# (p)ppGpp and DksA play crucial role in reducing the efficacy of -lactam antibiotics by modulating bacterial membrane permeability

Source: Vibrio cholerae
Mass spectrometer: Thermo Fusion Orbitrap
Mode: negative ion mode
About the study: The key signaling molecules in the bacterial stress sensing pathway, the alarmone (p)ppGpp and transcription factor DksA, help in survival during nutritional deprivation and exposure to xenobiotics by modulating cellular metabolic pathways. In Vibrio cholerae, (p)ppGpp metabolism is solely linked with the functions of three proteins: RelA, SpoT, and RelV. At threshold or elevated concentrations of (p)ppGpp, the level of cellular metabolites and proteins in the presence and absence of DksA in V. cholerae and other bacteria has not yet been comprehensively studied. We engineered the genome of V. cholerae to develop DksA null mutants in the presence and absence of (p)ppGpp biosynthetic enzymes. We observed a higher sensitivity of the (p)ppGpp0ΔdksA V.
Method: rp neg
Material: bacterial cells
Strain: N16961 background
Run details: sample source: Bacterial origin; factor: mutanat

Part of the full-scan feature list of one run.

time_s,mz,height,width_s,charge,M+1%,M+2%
83,117.0192,3.2e4,69,-,-,-
83,251.9828,2.2e4,7,-,-,-
83,234.0620,1.8e4,14,-,-,-
83,308.9584,1.7e4,7,-,-,-
83,181.9804,1.7e4,7,-,-,-
83,380.9403,1.2e4,7,-,-,-
83,308.0988,8.7e3,12,-,-,-
83,157.0141,8.0e3,9,-,-,-
83,319.9703,6.2e3,7,-,-,-
83,166.0509,5.7e3,14,-,-,-
83,143.8650,5.6e3,64,-,-,-
83,271.9511,5.5e3,7,-,-,-
83,199.8868,5.2e3,27,-,-,-
83,171.1026,3.8e3,18,-,-,-
83,204.8637,3.5e3,27,-,-,-
85,284.9579,2.9e4,7,-,-,-
85,267.9552,2.1e4,7,-,-,-
85,302.9241,2.0e4,7,-,-,-
85,257.9998,1.9e4,7,-,-,-
85,256.0045,1.9e4,7,-,-,-
85,269.9556,1.8e4,7,-,-,-
85,352.9065,1.6e4,7,-,-,-
85,264.9003,1.3e4,7,-,-,-
85,240.9241,1.2e4,7,-,-,-
85,283.9995,1.1e4,7,-,-,-
85,215.0174,1.1e4,9,-,-,-
85,191.8550,1.0e4,64,-,-,-
85,247.8974,1.0e4,7,-,-,-
85,362.9353,9.8e3,7,-,-,-
85,333.9819,9.5e3,7,-,-,-
85,232.0076,8.8e3,9,-,-,-
85,325.9871,7.6e3,7,-,-,-
85,506.9734,6.9e3,12,-,-,-
85,452.0203,5.8e3,23,-,-,-
85,85.0293,4.6e3,27,-,-,-
85,271.8949,4.4e3,7,-,-,-
85,156.8947,4.2e3,58,-,-,-
86,245.9470,1.7e4,11,-,-,-
86,232.8587,1.6e4,58,-,-,-
86,118.0508,1.2e4,12,-,-,-
86,91.0116,8.9e3,43,-,-,-
86,169.0118,7.2e3,11,-,-,-
86,246.8645,6.8e3,48,-,-,-
86,99.0449,6.0e3,400,-,-,-
86,90.7730,5.2e3,12,-,-,-
88,134.8660,1.2e4,37,-,-,-
88,280.9892,9.1e3,12,-,-,-
88,102.9333,6.0e3,110,-,-,-
88,731.0072,5.9e3,23,-,-,-
88,206.8402,4.9e3,39,-,-,-
88,250.8877,3.9e3,18,-,-,-
90,194.9243,1.7e4,71,-,-,-
90,258.9162,1.4e4,71,-,-,-
90,259.0073,1.3e4,12,-,-,-
90,700.0780,1.1e4,28,-,-,-
90,320.8644,8.9e3,71,-,-,-
90,141.8680,8.4e3,51,-,-,-
90,304.8695,5.4e3,41,-,-,-
90,343.8674,5.2e3,64,-,-,-
90,168.8362,5.2e3,32,-,-,-
90,160.8926,5.1e3,88,-,-,-
90,377.8441,4.8e3,23,-,-,-
90,144.9432,4.4e3,37,-,-,-
90,186.9339,3.9e3,37,-,-,-
92,245.8949,2.6e4,16,-,-,-
92,179.9362,2.5e4,71,-,-,-
92,156.0301,1.8e4,11,-,-,-
92,203.1037,1.1e4,11,-,-,-
92,357.9245,1.1e4,12,-,-,-
92,103.9201,1.1e4,73,-,-,-
92,261.8511,9.8e3,67,-,-,-
92,136.8630,9.8e3,18,-,-,-
92,101.9408,9.0e3,44,-,-,-
92,275.9062,8.5e3,39,-,-,-
92,328.9039,7.4e3,50,-,-,-
92,416.8469,6.7e3,42,-,-,-
92,250.1329,6.3e3,12,-,-,-
92,208.8374,4.8e3,39,-,-,-
92,232.9446,4.7e3,27,-,-,-
92,246.9265,3.7e3,14,-,-,-
93,352.8538,3.6e4,62,-,-,-
93,132.8677,3.5e4,43,-,-,-
93,171.0298,2.5e4,16,-,-,-
93,114.9339,2.3e4,179,-,-,-
93,216.8804,2.0e4,18,-,-,-
93,150.9828,1.7e4,65,-,-,-
93,242.8876,1.6e4,65,-,-,-
93,167.0210,1.5e4,9,-,-,-
93,127.0399,1.2e4,16,-,-,-
93,102.9486,9.1e3,73,-,-,-
93,142.9985,8.9e3,9,-,-,-
93,213.0017,8.9e3,11,-,-,-
93,385.0169,8.6e3,21,-,-,-
93,143.0348,8.0e3,88,-,-,-
93,302.8989,7.9e3,53,-,-,-
93,159.9792,7.0e3,55,-,-,-
93,184.9159,6.9e3,65,-,-,-
93,217.8501,6.8e3,53,-,-,-
93,248.9785,6.5e3,12,-,-,-
93,148.9389,6.5e3,69,-,-,-
93,320.9039,6.2e3,41,-,-,-
93,220.8452,5.5e3,53,-,-,-
93,365.0001,5.1e3,11,-,-,-
93,163.9287,5.0e3,50,-,-,-
93,199.9414,4.9e3,11,-,-,-
93,375.8438,4.5e3,41,-,-,-
93,215.8867,4.4e3,34,-,-,-
93,250.9210,3.7e3,9,-,-,-
93,287.9415,3.3e3,7,-,-,-
95,111.0086,2.9e4,23,-,-,-
95,257.9138,2.9e4,62,-,-,-
95,161.0455,2.7e4,12,-,-,-
95,257.0435,2.3e4,11,-,-,-
95,90.9926,1.6e4,62,-,-,-
95,118.9267,1.4e4,168,-,-,-
95,216.8771,1.4e4,55,-,-,-
95,226.9093,1.3e4,39,-,-,-
95,237.9304,1.2e4,58,-,-,-
95,232.9319,1.2e4,71,-,-,-
95,234.8558,1.1e4,48,-,-,-
95,284.0625,9.5e3,11,-,-,-
95,323.9005,9.0e3,46,-,-,-
95,279.9081,8.6e3,12,-,-,-
95,364.0380,8.4e3,27,-,-,-
95,170.8331,8.0e3,12,-,-,-
95,159.8785,7.2e3,103,-,-,-
95,259.0406,7.1e3,9,-,-,-
95,439.8886,7.0e3,37,-,-,-
95,290.9402,5.8e3,9,-,-,-
95,191.8585,4.6e3,9,-,-,-
95,161.8756,4.5e3,50,-,-,-
95,188.8613,4.2e3,41,-,-,-
95,365.8493,4.1e3,32,-,-,-
95,232.9148,4.1e3,35,-,-,-
95,163.9135,3.8e3,25,-,-,-
95,588.0755,3.8e3,35,-,-,-
97,221.0668,3.2e4,12,-,-,-
97,224.9214,2.1e4,57,-,-,-
97,163.9413,2.1e4,71,-,-,-
97,260.1617,1.8e4,12,-,-,-
97,245.1145,1.5e4,11,-,-,-
97,353.8962,1.5e4,41,-,-,-
97,209.9190,1.3e4,44,-,-,-
97,277.8769,1.2e4,65,-,-,-
97,149.0454,1.0e4,11,-,-,-
97,123.9463,9.7e3,73,-,-,-
97,175.9686,6.8e3,39,-,-,-
97,218.8757,6.5e3,19,-,-,-
97,488.8287,6.5e3,34,-,-,-
97,325.9012,6.1e3,48,-,-,-
97,319.9838,6.0e3,11,-,-,-
97,245.0781,4.8e3,11,-,-,-
97,115.0148,3.8e3,23,-,-,-
97,104.9280,3.1e3,21,-,-,-
99,243.0624,1.4e4,14,-,-,-
99,362.8755,1.1e4,73,-,-,-
99,260.9165,1.1e4,69,-,-,-
99,220.1469,8.4e3,159,-,-,-
99,129.9362,7.6e3,53,-,-,-
99,240.9027,6.8e3,34,-,-,-
99,327.8594,5.4e3,44,-,-,-
99,277.1520,5.4e3,9,-,-,-
99,396.8914,5.3e3,18,-,-,-
99,129.8671,4.8e3,27,-,-,-
99,295.9049,4.7e3,28,-,-,-
99,153.9124,4.6e3,19,-,-,-
99,143.8836,4.2e3,34,-,-,-
99,152.9253,3.8e3,34,-,-,-
99,427.0257,3.7e3,12,-,-,-
99,327.8773,3.1e3,23,-,-,-
100,128.9594,2.1e4,83,-,-,-
100,348.8593,1.5e4,73,-,-,-
100,325.8623,1.3e4,50,-,-,-
100,309.8565,1.1e4,65,-,-,-
100,133.0505,1.0e4,21,-,-,-
100,91.2345,4.4e3,9,-,-,-
100,274.8590,4.4e3,55,-,-,-
100,173.0063,3.6e3,30,-,-,-
100,276.8797,3.5e3,12,-,-,-
100,261.8927,3.4e3,23,-,-,-
102,679.0993,2.7e4,32,1,38,-
102,288.8770,1.2e4,11,-,-,-
102,173.0089,9.0e3,21,-,-,-
102,292.8706,6.1e3,12,-,-,-
102,350.8584,6.0e3,62,-,-,-
102,297.8619,5.5e3,19,-,-,-
102,224.9088,5.5e3,42,-,-,-
102,266.8509,5.1e3,46,-,-,-
102,297.9007,5.0e3,39,-,-,-
102,207.9761,4.9e3,44,-,-,-
102,291.8836,3.7e3,28,-,-,-
102,179.9026,3.4e3,16,-,-,-
102,433.8371,2.9e3,14,-,-,-
104,229.8743,3.4e4,71,-,-,-
104,271.0063,3.2e4,9,-,-,-
104,243.0988,2.6e4,18,-,-,-
104,136.0281,1.9e4,9,-,-,-
104,220.0089,1.9e4,9,-,-,-
104,181.0367,1.6e4,9,-,-,-
104,279.9539,1.6e4,9,-,-,-
104,192.9898,1.6e4,9,-,-,-
104,92.0252,1.5e4,9,-,-,-
104,347.9412,1.4e4,9,-,-,-
104,272.9579,1.4e4,11,-,-,-
104,231.8714,1.2e4,69,-,-,-
104,260.9775,1.1e4,9,-,-,-
104,325.9594,9.7e3,11,-,-,-
104,287.9965,8.7e3,9,-,-,-
104,424.8183,8.5e3,57,-,-,-
104,152.9784,8.4e3,55,-,-,-
104,195.9680,8.4e3,57,-,-,-
104,234.9561,6.9e3,7,-,-,-
104,415.9288,5.6e3,7,-,-,-
104,252.9002,4.8e3,9,-,-,-
104,183.9131,4.3e3,37,-,-,-
104,250.9486,3.9e3,7,-,-,-
106,233.9309,3.6e4,69,-,-,-
106,275.8799,2.8e4,73,-,-,-
106,135.9018,2.4e4,25,-,-,-
106,213.0129,1.5e4,12,-,-,-
106,173.0090,1.4e4,7,-,-,-
106,178.0734,1.4e4,11,-,-,-
106,290.8741,1.3e4,12,-,-,-
106,185.9939,1.1e4,12,-,-,-
106,171.0080,1.1e4,7,-,-,-
106,269.8452,8.7e3,46,-,-,-
106,264.0740,7.4e3,7,-,-,-
106,244.1304,5.0e3,12,-,-,-
106,231.9436,4.5e3,28,-,-,-
106,147.9628,4.4e3,30,-,-,-
106,141.0556,4.3e3,27,-,-,-
106,260.8161,4.2e3,21,-,-,-
106,177.0404,3.8e3,23,-,-,-
108,119.9468,3.6e4,14,-,-,-
108,236.9296,2.5e4,67,-,-,-
108,236.9266,1.3e4,64,-,-,-
108,197.8898,1.2e4,51,-,-,-
108,143.9353,1.2e4,69,-,-,-
108,117.0555,1.0e4,83,-,-,-
108,334.8803,5.9e3,23,-,-,-
108,263.8558,5.6e3,44,-,-,-
108,311.8520,4.6e3,35,-,-,-
108,181.9472,4.0e3,21,-,-,-
108,330.1308,4.0e3,9,-,-,-
109,146.9613,1.3e4,53,-,-,-
109,275.9188,1.2e4,44,-,-,-
109,211.9145,4.9e3,39,-,-,-
109,437.8314,4.6e3,34,-,-,-
109,116.9207,4.1e3,37,-,-,-
109,307.8958,3.7e3,44,-,-,-
111,299.9193,1.5e4,44,-,-,-
111,277.9368,1.2e4,9,-,-,-
111,337.8537,7.7e3,9,-,-,-
111,231.0987,6.0e3,9,-,-,-
111,248.9833,5.7e3,9,-,-,-
111,343.8937,5.0e3,37,-,-,-
111,228.0490,4.5e3,7,-,-,-
111,106.9435,3.8e3,39,-,-,-
111,286.9084,3.8e3,46,-,-,-
111,393.8498,3.2e3,14,-,-,-
111,184.8897,3.2e3,11,-,-,-
111,177.9129,2.8e3,14,-,-,-
113,366.0710,2.0e4,19,-,-,-
113,305.9318,1.7e4,11,-,-,-
113,275.8453,1.6e4,9,-,-,-
113,172.9622,1.6e4,9,-,-,-
113,277.8423,1.4e4,9,-,-,-
113,327.9139,9.8e3,9,-,-,-
113,188.9331,7.5e3,71,-,-,-
113,285.8742,6.9e3,9,-,-,-
113,229.9373,6.6e3,64,-,-,-
113,161.0090,6.5e3,9,-,-,-
113,230.9560,6.4e3,50,-,-,-
113,244.9619,6.3e3,11,-,-,-
113,288.1203,5.6e3,12,-,-,-
113,168.8362,5.5e3,23,-,-,-
113,324.8809,5.2e3,41,-,-,-
113,296.9146,4.8e3,7,-,-,-
113,282.8802,4.8e3,35,-,-,-
113,370.8864,4.5e3,34,-,-,-
113,74.0245,4.5e3,9,-,-,-
113,213.8831,4.4e3,18,-,-,-
113,306.9193,4.2e3,28,-,-,-
113,324.9428,3.8e3,28,-,-,-
113,165.8943,3.1e3,19,-,-,-
113,171.8319,2.9e3,19,-,-,-
115,199.9813,3.1e4,11,-,-,-
115,307.8907,1.5e4,50,-,-,-
115,201.9062,8.4e3,51,-,-,-
115,210.9497,7.5e3,42,-,-,-
115,287.8713,6.6e3,9,-,-,-
115,219.9313,6.0e3,65,-,-,-
115,186.8976,5.1e3,46,-,-,-
115,189.8614,4.5e3,14,-,-,-
115,193.0354,4.5e3,28,-,-,-
115,355.9142,4.2e3,9,-,-,-
115,243.9562,4.1e3,12,-,-,-
115,146.9340,3.7e3,21,-,-,-
115,314.8520,3.5e3,23,-,-,-
115,138.8905,3.1e3,12,-,-,-
116,303.9137,3.2e4,65,-,-,-
116,134.8647,2.1e4,25,-,-,-
116,307.8562,1.4e4,60,-,-,-
116,554.1236,1.4e4,11,-,-,-
116,241.8992,1.1e4,50,-,-,-
116,185.8656,7.7e3,25,-,-,-
116,237.9078,5.8e3,46,-,-,-
116,90.7730,5.7e3,30,-,-,-
116,414.7895,4.7e3,19,-,-,-
116,283.9134,4.4e3,35,-,-,-
116,170.9440,4.3e3,37,-,-,-
116,228.9047,4.2e3,34,-,-,-
116,149.0243,3.3e3,42,-,-,-
116,171.1026,3.3e3,25,-,-,-
116,141.0192,3.2e3,12,-,-,-
116,191.9301,3.0e3,9,-,-,-
118,205.9359,1.8e4,71,-,-,-
118,356.8308,1.1e4,46,-,-,-
118,209.9491,1.0e4,39,-,-,-
118,316.9481,9.6e3,37,-,-,-
118,173.9261,8.9e3,41,-,-,-
118,365.8837,8.2e3,39,-,-,-
118,134.9878,6.1e3,57,-,-,-
118,297.8618,4.9e3,11,-,-,-
118,410.8127,4.9e3,21,-,-,-
118,269.9065,3.4e3,11,-,-,-
118,396.8911,3.2e3,11,-,-,-
118,250.9210,3.1e3,18,-,-,-
120,371.9012,2.5e4,42,-,-,-
120,245.8949,2.4e4,19,-,-,-
120,248.9606,2.2e4,42,-,-,-
120,335.8912,1.7e4,48,-,-,-
120,91.0143,1.4e4,34,-,-,-
120,375.8781,1.2e4,39,-,-,-
120,198.9364,1.2e4,69,-,-,-
120,208.9346,1.0e4,67,-,-,-
120,226.9661,1.0e4,27,-,-,-
120,310.9312,9.6e3,41,-,-,-
120,443.8655,8.0e3,39,-,-,-
120,208.9318,7.7e3,71,-,-,-
120,182.9193,5.6e3,41,-,-,-
120,223.9630,5.6e3,48,-,-,-
120,391.8880,5.4e3,41,-,-,-
120,295.9055,5.1e3,12,-,-,-
120,330.8993,4.8e3,18,-,-,-
120,384.9355,4.8e3,25,-,-,-
120,333.9383,4.7e3,37,-,-,-
120,511.7924,4.5e3,55,-,-,-
120,178.9489,3.9e3,14,-,-,-
120,190.8883,3.9e3,16,-,-,-
122,242.9437,2.4e4,41,-,-,-
122,228.9603,2.0e4,42,-,-,-
122,420.8413,1.5e4,44,-,-,-
122,215.1038,1.3e4,14,-,-,-
122,223.8395,1.2e4,67,-,-,-
122,292.9090,9.3e3,46,-,-,-
122,137.0355,8.9e3,12,-,-,-
122,326.9036,8.7e3,39,-,-,-
122,398.0485,8.6e3,9,-,-,-
122,275.0887,7.1e3,7,-,-,-
122,369.8439,6.7e3,35,-,-,-
122,306.9377,6.3e3,60,-,-,-
122,289.8857,6.2e3,50,-,-,-
122,492.8057,6.1e3,34,-,-,-
122,394.8910,5.9e3,37,-,-,-
122,114.9897,5.4e3,64,-,-,-
122,378.9186,5.3e3,35,-,-,-
122,181.9174,5.3e3,44,-,-,-
122,363.8930,5.1e3,14,-,-,-
122,265.9509,4.8e3,42,-,-,-
122,194.8557,4.7e3,58,-,-,-
122,88.0120,3.4e3,18,-,-,-
122,162.9334,3.4e3,39,-,-,-
122,460.8559,3.3e3,18,-,-,-
123,180.9732,3.3e4,69,-,-,-
123,191.9463,2.2e4,50,-,-,-
123,267.9995,1.8e4,7,-,-,-
123,188.0564,1.8e4,11,-,-,-
123,314.0049,1.6e4,7,-,-,-
123,256.8934,1.0e4,53,-,-,-
123,163.8973,9.8e3,11,-,-,-
123,157.0141,9.5e3,16,-,-,-
123,119.9074,7.3e3,64,-,-,-
123,136.8630,7.1e3,9,-,-,-
123,335.9878,7.0e3,12,-,-,-
123,662.1021,5.4e3,16,-,-,-
123,392.8685,4.7e3,39,-,-,-
123,248.8872,4.4e3,34,-,-,-
123,223.9021,4.2e3,9,-,-,-
123,186.9294,3.4e3,27,-,-,-
125,170.8331,7.5e3,21,-,-,-
125,117.9357,5.0e3,161,-,-,-
125,212.8847,3.2e3,27,-,-,-
127,386.0261,9.4e3,7,-,-,-
127,373.2095,6.1e3,11,-,-,-
129,176.9749,2.0e4,12,-,-,-
129,223.9790,1.9e4,12,-,-,-
129,172.9542,8.9e3,9,-,-,-
129,139.0011,8.6e3,12,-,-,-
129,294.9840,7.1e3,7,-,-,-
